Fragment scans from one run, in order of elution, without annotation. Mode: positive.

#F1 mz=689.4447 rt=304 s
S, >50%: 355.2624, 373.2724
M, 10-50%: 147.1172, 151.1126, 159.1185, 213.1632, 247.1666, 337.2543, 356.2646, 374.2752, 375.2812, 391.2877
W, <10%: 123.1169, 161.1330, 167.1106, 171.1192, 177.1248, 214.1633, 241.1998, 319.2424, 338.2622, 590.9630

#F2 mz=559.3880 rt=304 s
S, >50%: 171.1381
M, 10-50%: 541.3588, 559.3873
W, <10%: 89.0594, 133.0851, 172.1417, 177.1123, 303.2138, 542.3635, 543.3679

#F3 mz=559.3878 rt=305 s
S, >50%: 171.1382
M, 10-50%: 541.3594, 559.3867
W, <10%: 89.0592, 133.0865, 172.1417, 177.1158, 542.3643

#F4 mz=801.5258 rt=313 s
S, >50%: 411.2509
M, 10-50%: 412.2539, 413.2664, 414.2681
W, <10%: 371.2639, 373.2774, 391.2912, 392.2881, 799.5112, 801.5276

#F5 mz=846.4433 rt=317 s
S, >50%: 119.0858, 415.2108
M, 10-50%: 135.0804, 281.1382, 416.2130, 432.2380, 437.1932
W, <10%: 120.0864, 133.0629, 134.0663, 136.0854, 147.0699, 221.1447, 247.1039, 282.1365, 417.2203, 418.2297, 432.1855, 433.2401, 434.2372, 438.1929, 446.2185

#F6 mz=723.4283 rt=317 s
S, >50%: 411.2500
M, 10-50%: 337.2365, 412.2528, 413.2631
W, <10%: 89.0613, 371.2493, 406.3121, 408.2903, 412.2085, 414.2592, 445.2306, 518.3116, 721.4523

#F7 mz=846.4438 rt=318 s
S, >50%: 119.0845, 415.2125, 432.2355
M, 10-50%: 135.0795, 281.1372, 416.2107, 417.2086, 437.1930
W, <10%: 120.0849, 199.1382, 265.1602, 415.1538, 416.1664, 433.2306, 434.2376, 440.2488, 483.7557, 516.3045, 602.6070, 796.4388, 807.9907, 809.1069

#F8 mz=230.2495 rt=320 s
S, >50%: 230.2476
M, 10-50%: 202.2175
W, <10%: 85.1000, 148.0877, 153.0217, 157.1180, 183.1676, 184.2042, 203.2162, 212.1996, 212.2287, 213.1951, 213.2421

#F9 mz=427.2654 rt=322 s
S, >50%: 285.2415
M, 10-50%: 167.0937, 254.2487, 286.2499, 294.2705, 365.2155, 408.2467, 409.2041, 409.2366, 427.2607
W, <10%: 86.0940, 155.0079, 209.0993, 214.1669, 216.0562, 248.1764, 255.2554, 382.3331, 394.6704, 404.6617, 425.2200, 425.2636

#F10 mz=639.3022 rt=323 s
S, >50%: 199.1504, 639.2990
M, 10-50%: 117.0732, 126.0798, 183.1172, 200.1505, 252.9257, 261.1744, 269.2066, 306.1186, 313.2743, 325.2658, 399.2130, 401.1882, 459.2612, 461.2135, 519.2590, 520.2589, 522.2491, 542.3519, 579.2740, 581.2635

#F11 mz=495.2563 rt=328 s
S, >50%: 495.2578
M, 10-50%: 315.1960, 375.2104, 435.2358, 437.2177, 493.2389
W, <10%: 81.0692, 83.0129, 133.0929, 137.1336, 147.1178, 175.1505, 184.0759, 189.1324, 222.0940, 295.1730, 358.2802, 387.1557, 432.2345, 433.2353, 435.1405, 450.7057

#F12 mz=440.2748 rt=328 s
S, >50%: 299.2610
M, 10-50%: 87.0294, 323.2507, 387.1533, 438.3339, 440.2706
W, <10%: 79.0484, 87.0430, 121.1015, 183.0970, 211.1333, 218.0985, 261.2546, 266.2581, 268.2636, 300.2607, 322.2619, 375.7370, 379.2126, 405.1591, 405.4812, 438.2534

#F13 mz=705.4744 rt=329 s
S, >50%: 357.2775
M, 10-50%: 355.2625, 358.2826, 373.2695
W, <10%: 119.0788, 135.1156, 161.1315, 177.1241, 185.1339, 203.1742, 217.1935, 229.1945, 243.2101, 247.1737, 273.1885, 321.2619, 337.2564, 339.2689, 356.2647, 359.2895, 374.2741, 375.2890

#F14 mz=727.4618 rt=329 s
S, >50%: 413.2656, 415.2835
M, 10-50%: 357.2817, 416.2836, 433.2951, 434.2935, 725.3389
W, <10%: 155.0861, 226.1630, 319.2344, 323.2557, 335.2178, 339.2803, 358.2644, 362.1837, 412.3372, 414.2659, 417.2893, 607.2718, 665.3224, 667.2971, 724.3803

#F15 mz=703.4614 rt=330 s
S, >50%: 337.2540, 355.2628, 373.2741
M, 10-50%: 225.1644, 356.2646, 357.1477, 357.2755, 371.1682, 374.2774, 375.2840
W, <10%: 129.0711, 147.1188, 161.1344, 183.1190, 241.1994, 267.1707, 285.1830, 286.2278, 345.1985, 358.2859, 645.3005, 701.3970

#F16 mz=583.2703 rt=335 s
S, >50%: 581.2909, 583.2752
M, 10-50%: 461.2562, 463.2317, 521.2758, 523.2471
W, <10%: 89.0563, 131.0862, 145.1021, 157.1109, 171.1399, 201.1683, 248.9829, 401.2244, 401.2539, 403.2074, 439.7655, 462.2586, 522.2795, 524.2502, 580.3265, 581.3651

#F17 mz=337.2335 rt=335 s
S, >50%: 337.2356
M, 10-50%: 320.0045, 320.2515, 335.2224
W, <10%: 123.1180, 149.0618, 151.1526, 195.1747, 196.1316, 214.1415, 251.1090, 263.2509, 273.1443, 277.2207, 283.1213, 293.1295, 320.2301, 322.2707, 333.7997

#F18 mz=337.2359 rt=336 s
S, >50%: 337.2333
M, 10-50%: 223.1478
W, <10%: 135.1148, 152.1527, 163.0750, 210.1324, 211.0284, 214.1449, 217.1561, 243.2502, 257.9312, 277.1770, 279.1698, 281.0850, 298.3051, 328.1281, 335.2247

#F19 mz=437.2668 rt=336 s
S, >50%: 299.2570, 437.2680
M, 10-50%: 422.2729
W, <10%: 95.0841, 123.1184, 139.0762, 193.1009, 213.1677, 216.0677, 217.1087, 268.2594, 269.2213, 285.1881, 315.1668, 375.2233, 376.2846, 379.2231, 403.1555, 405.6805, 417.3062, 422.3044, 435.2381

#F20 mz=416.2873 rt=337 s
S, >50%: 351.2717, 397.2736
M, 10-50%: 121.1018, 135.1171, 145.1020, 169.1004, 199.1456, 333.2644, 352.2771, 361.2488, 379.2631, 398.2772
W, <10%: 107.0871, 135.0735, 149.0704, 149.0901, 201.1684, 209.1361, 211.1510, 225.1643, 243.1409, 380.2608

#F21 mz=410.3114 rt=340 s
S, >50%: 199.1696
M, 10-50%: 200.1732, 393.2865
W, <10%: 171.1411, 371.1664, 410.3104

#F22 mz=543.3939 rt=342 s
S, >50%: 199.1696
M, 10-50%: 200.1729, 525.3634
W, <10%: 89.0604, 133.0862, 526.3688, 543.3933

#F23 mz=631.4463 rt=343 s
S, >50%: 199.1698
M, 10-50%: 200.1725, 613.4159, 631.4486
W, <10%: 89.0599, 133.0848, 177.1119, 614.4309, 615.4155

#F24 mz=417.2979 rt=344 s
S, >50%: 312.2542, 399.2837, 415.2672
M, 10-50%: 106.0502, 145.0595, 163.0689, 237.2196, 266.2439, 400.2855
W, <10%: 135.1180, 175.1448, 177.1617, 178.1683, 187.0694, 238.1919, 284.2600, 294.2397, 295.2505, 313.2581, 379.2617, 408.7769, 415.1732

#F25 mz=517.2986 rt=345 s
S, >50%: 517.2978
W, <10%: 159.1162, 184.0755, 201.1719, 227.1973, 271.2061, 310.7280, 314.1292, 330.1547, 371.1606, 383.0995, 434.4464, 451.2616, 454.1625, 458.8199, 459.2884, 472.1797, 486.1499, 514.3627, 515.2596, 515.2938, 515.3495

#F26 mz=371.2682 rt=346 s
S, >50%: 121.0654, 353.2484
M, 10-50%: 107.0484, 122.0682, 141.0931, 145.1000, 147.0830, 153.0943, 161.0984, 171.0120, 175.1153, 183.0914, 187.1148, 237.1876, 247.1298, 279.2286, 327.1708, 335.2496, 338.6573, 351.1014, 364.2373, 369.2083

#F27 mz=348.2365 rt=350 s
S, >50%: 95.0845, 151.1489
M, 10-50%: 152.1492, 211.1680, 271.1907
W, <10%: 109.0979, 165.0835, 168.1462, 169.1569, 189.1601, 197.1131, 197.1496, 209.1884, 212.1738, 219.0707, 247.2286, 280.0577, 281.0621, 345.1046

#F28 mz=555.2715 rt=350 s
S, >50%: 555.2791
M, 10-50%: 177.1281, 415.2587, 496.2559
W, <10%: 89.0576, 95.0493, 105.0701, 117.0705, 134.1064, 155.0966, 168.1072, 172.1402, 179.0469, 285.1095, 298.2432, 345.2371, 357.2419, 375.2099, 435.2318, 495.2689, 552.2888, 553.3406

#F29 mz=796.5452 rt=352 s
S, >50%: 796.5444
M, 10-50%: 792.5990, 793.4890
W, <10%: 89.0559, 123.1160, 175.1508, 177.1140, 221.1323, 248.1209, 275.2440, 313.2787, 321.1193, 365.2040, 381.2317, 398.1767, 468.3269, 476.2737, 493.3152, 738.3521, 792.4758, 793.5827, 794.7198

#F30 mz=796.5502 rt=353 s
S, >50%: 454.2931, 796.5473
M, 10-50%: 133.0862, 313.2775, 455.3015
W, <10%: 131.0715, 155.0904, 204.1852, 381.2329, 415.2094, 433.2276, 436.2833, 437.2997, 450.2228, 473.2483, 476.2693, 609.8926, 751.2962, 769.8909, 784.0715, 793.5079, 794.7409

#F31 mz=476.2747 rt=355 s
S, >50%: 476.2703
M, 10-50%: 89.0575, 188.1019, 313.2768, 339.2923, 415.1951, 433.2345, 434.2427
W, <10%: 133.0838, 135.1146, 166.0912, 189.1583, 210.1184, 314.2717, 395.2254, 413.1516, 415.2362, 433.1842, 454.1642, 457.3383, 472.1836, 473.3298

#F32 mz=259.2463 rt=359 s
S, >50%: 230.2478
M, 10-50%: 212.2368, 231.2533, 240.2326, 241.2365, 259.2478
W, <10%: 118.9642, 141.0004, 213.2363, 230.2082, 233.1679, 257.1891, 257.7324

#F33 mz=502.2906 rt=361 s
S, >50%: 459.2526, 502.2937
M, 10-50%: 163.1502, 339.2839, 415.1796, 433.1913, 460.2474
W, <10%: 83.0887, 132.0800, 195.0070, 239.1638, 261.2148, 305.1577, 340.3029, 379.1642, 379.2835, 441.2366, 447.2695, 462.2547, 485.3083, 499.2826, 500.3648

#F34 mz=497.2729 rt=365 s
S, >50%: 497.2725
M, 10-50%: 87.0406, 89.0588, 144.0796, 155.0084, 161.0947, 171.0965, 177.1094, 195.1985, 196.1288, 229.0456, 233.0832, 247.0519, 261.1464, 327.2856, 327.3189, 377.2258, 437.2433, 449.1916, 472.6705, 495.2411, 495.3260

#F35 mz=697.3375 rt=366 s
S, >50%: 697.3401
M, 10-50%: 577.3019, 637.3227, 638.3196, 695.3629
W, <10%: 133.0889, 161.1328, 243.1268, 289.1647, 395.2590, 397.2430, 455.2798, 457.2510, 515.3024, 517.2754, 575.3259, 578.2916, 578.3109, 635.3481, 639.3125, 694.4185, 695.7798

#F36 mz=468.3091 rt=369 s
S, >50%: 327.2909, 468.3108
M, 10-50%: 328.2950, 407.2518, 450.3004
W, <10%: 89.0570, 131.0918, 155.0120, 190.0528, 198.0554, 205.1962, 216.0646, 231.2150, 258.1338, 293.7628, 296.2963, 347.2115, 353.1409, 411.7446, 451.3115, 465.2631, 466.3599

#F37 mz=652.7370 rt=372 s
S, >50%: 89.0589, 133.0848, 652.7332
M, 10-50%: 87.0434, 121.0630, 127.1463, 144.0776, 155.0993, 166.0898, 177.1111, 188.1021, 210.1172, 221.1382, 247.2049, 291.2316, 407.2069, 451.2306, 495.2508, 645.0725, 646.7188, 650.7493, 651.0781

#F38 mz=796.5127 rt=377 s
S, >50%: 796.5117
W, <10%: 133.0854, 227.2017, 595.3290, 792.5579, 793.4775, 793.9791, 794.4820, 794.9856

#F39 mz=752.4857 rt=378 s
S, >50%: 752.4860
W, <10%: 133.0863, 227.2014, 228.2046, 551.3049, 749.4505, 749.9515, 750.4550

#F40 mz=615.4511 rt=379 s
S, >50%: 227.2010
M, 10-50%: 228.2045, 597.4205, 615.4514
W, <10%: 89.0594, 133.0860, 177.1126, 598.4224

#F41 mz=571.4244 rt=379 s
S, >50%: 227.2007
M, 10-50%: 228.2041, 553.3953
W, <10%: 89.0595, 133.0860, 177.1125, 554.3979, 571.4242

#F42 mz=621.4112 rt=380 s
S, >50%: 619.4028
W, <10%: 540.0067, 621.4091

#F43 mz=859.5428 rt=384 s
S, >50%: 859.5424
W, <10%: 87.0443, 89.0587, 133.0862, 134.0879, 177.1154, 199.0910, 247.2055, 287.1451, 292.2296, 467.3325, 634.3864, 733.4570, 765.5294, 799.4099, 802.4708, 855.5952, 856.0409, 856.5203, 856.5950, 857.4606, 857.5986

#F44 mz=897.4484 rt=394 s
S, >50%: 897.4492
M, 10-50%: 777.4107, 837.4234, 895.4650
W, <10%: 145.1006, 178.1143, 186.1359, 223.1500, 597.3392, 657.3620, 659.3597, 717.3809, 718.3907, 836.4441, 837.3210, 838.4262, 839.4330, 893.4634, 893.5789, 894.4562, 894.5842, 895.5739

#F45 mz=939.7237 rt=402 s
S, >50%: 343.2223
M, 10-50%: 344.2269, 641.4714, 642.4773
W, <10%: 937.4813

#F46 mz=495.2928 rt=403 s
S, >50%: 495.2955
M, 10-50%: 375.2513, 435.2707, 493.3187
W, <10%: 82.0712, 95.0825, 203.1434, 231.2065, 233.2269, 258.7137, 299.2718, 315.2251, 319.2502, 332.7902, 353.3139, 359.1110, 376.2562, 433.2831, 436.2805, 479.2520, 491.3377, 493.2659

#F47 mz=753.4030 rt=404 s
S, >50%: 750.4671, 753.4006
M, 10-50%: 453.2967, 513.3312, 573.3481, 693.3842, 694.3792, 749.4609, 751.4288, 751.4744
W, <10%: 89.0589, 133.0894, 147.1178, 151.1144, 199.1487, 307.2641, 321.2426, 325.2820, 634.3580, 689.3972, 692.4106, 750.4043

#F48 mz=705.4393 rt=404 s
S, >50%: 705.4378
M, 10-50%: 133.0859
W, <10%: 87.0488, 127.1522, 155.0846, 177.1114, 184.0742, 227.1153, 228.2061, 243.1441, 261.2044, 283.1819, 317.2512, 386.8877, 537.3010, 563.4928, 564.5212, 702.5009, 702.7480, 703.4141, 703.4719, 703.7731

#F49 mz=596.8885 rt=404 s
S, >50%: 227.2000, 595.3480
M, 10-50%: 102.0652, 133.0844, 166.0887, 175.1465, 255.2332, 298.1686, 413.2687, 465.2606, 473.2762, 479.1201, 593.3290, 593.3591, 594.3616
W, <10%: 165.0181, 228.2010, 232.1259, 283.2662, 533.3075, 592.9784, 593.7961

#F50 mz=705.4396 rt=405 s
S, >50%: 705.4406
W, <10%: 83.0849, 87.0452, 97.0670, 102.0691, 125.0885, 133.0995, 177.1107, 183.1008, 184.0717, 196.8090, 197.2295, 227.2003, 228.2032, 513.2883, 518.3607, 522.3299, 563.5008, 564.4953, 701.4982, 702.4882, 703.4813

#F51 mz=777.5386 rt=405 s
S, >50%: 133.0839, 273.1681, 328.1786, 773.4440, 774.5223, 775.4283, 775.4925
M, 10-50%: 89.0549, 177.1087, 235.7891, 247.2058, 275.1453, 311.0288, 357.2809, 490.7332, 636.3255, 648.3972, 705.7161, 711.4146, 715.3983, 734.4165, 751.4901

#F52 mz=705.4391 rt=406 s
S, >50%: 705.4393
W, <10%: 87.0433, 89.0596, 133.0862, 135.1158, 157.1003, 184.0722, 199.1238, 221.1258, 227.1986, 228.2035, 280.1780, 333.1899, 436.4355, 563.5169, 643.4016, 685.4756, 701.4892, 702.4335, 702.4692, 703.4860, 703.5811

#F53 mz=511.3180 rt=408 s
S, >50%: 227.1987, 255.2309, 511.3201
M, 10-50%: 117.0903, 256.2368
W, <10%: 89.0612, 115.0769, 119.0809, 133.0873, 177.1082, 178.1143, 186.1245, 188.1102, 189.1103, 215.1464, 228.2046, 233.1749, 265.1637, 310.9595, 349.2640, 500.3291, 509.3749

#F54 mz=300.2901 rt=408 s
S, >50%: 300.2936
M, 10-50%: 95.0822, 107.0903, 281.2452, 282.2805, 284.3009
W, <10%: 89.0585, 111.1147, 121.0652, 123.1165, 140.1507, 143.1265, 147.1147, 163.1464, 165.1248, 165.1621, 179.1752, 193.1608, 253.2514, 258.2804, 259.2782, 264.2438

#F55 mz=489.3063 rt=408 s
S, >50%: 255.2316, 489.3048
M, 10-50%: 256.2343, 487.3607
W, <10%: 89.0588, 90.0572, 95.0840, 123.1206, 133.0878, 135.1156, 137.1309, 166.0932, 199.1320, 210.1256, 219.1243, 227.1987, 233.1374, 233.2227, 353.2730, 413.2855, 433.2921, 441.2870

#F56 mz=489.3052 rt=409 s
S, >50%: 255.2319, 489.3045
M, 10-50%: 487.3580
W, <10%: 89.0595, 107.0881, 123.1220, 133.0823, 134.0880, 177.1125, 178.1149, 210.1142, 211.2043, 227.2048, 233.2274, 256.2365, 333.1905, 352.2915, 413.2954, 451.3240, 469.3034, 487.2657, 487.3188

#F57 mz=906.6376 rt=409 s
S, >50%: 255.2319, 906.6407
M, 10-50%: 133.0866, 256.2356
W, <10%: 87.0441, 89.0602, 177.1127, 257.2414, 299.2634, 467.2618, 543.3685, 683.3879, 843.4874, 903.5269, 904.5351

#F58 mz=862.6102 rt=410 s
S, >50%: 255.2330, 862.6099
M, 10-50%: 256.2349
W, <10%: 89.0590, 133.0854, 177.1130, 299.2541, 639.3603, 845.5924

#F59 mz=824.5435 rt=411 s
S, >50%: 824.5429
W, <10%: 255.2335, 256.2339, 257.2379, 595.3291, 820.5884, 821.5908

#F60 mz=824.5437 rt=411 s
S, >50%: 824.5433
W, <10%: 255.2316, 256.2325, 820.5905

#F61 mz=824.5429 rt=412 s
S, >50%: 824.5440
W, <10%: 255.2328, 256.2341, 595.3360, 820.5950

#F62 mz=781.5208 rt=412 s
S, >50%: 779.5135
M, 10-50%: 781.5201

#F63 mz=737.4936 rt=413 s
S, >50%: 735.4880
M, 10-50%: 737.4944

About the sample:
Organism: Homo sapiens
MS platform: maXis impact HD
Study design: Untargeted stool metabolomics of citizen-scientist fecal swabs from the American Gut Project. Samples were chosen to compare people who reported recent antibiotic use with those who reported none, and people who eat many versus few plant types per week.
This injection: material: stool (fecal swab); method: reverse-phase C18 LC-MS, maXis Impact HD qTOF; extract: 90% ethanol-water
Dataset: American Gut Phase 1 - Metabolomics
Tags: human, stool, fecal, metabolome
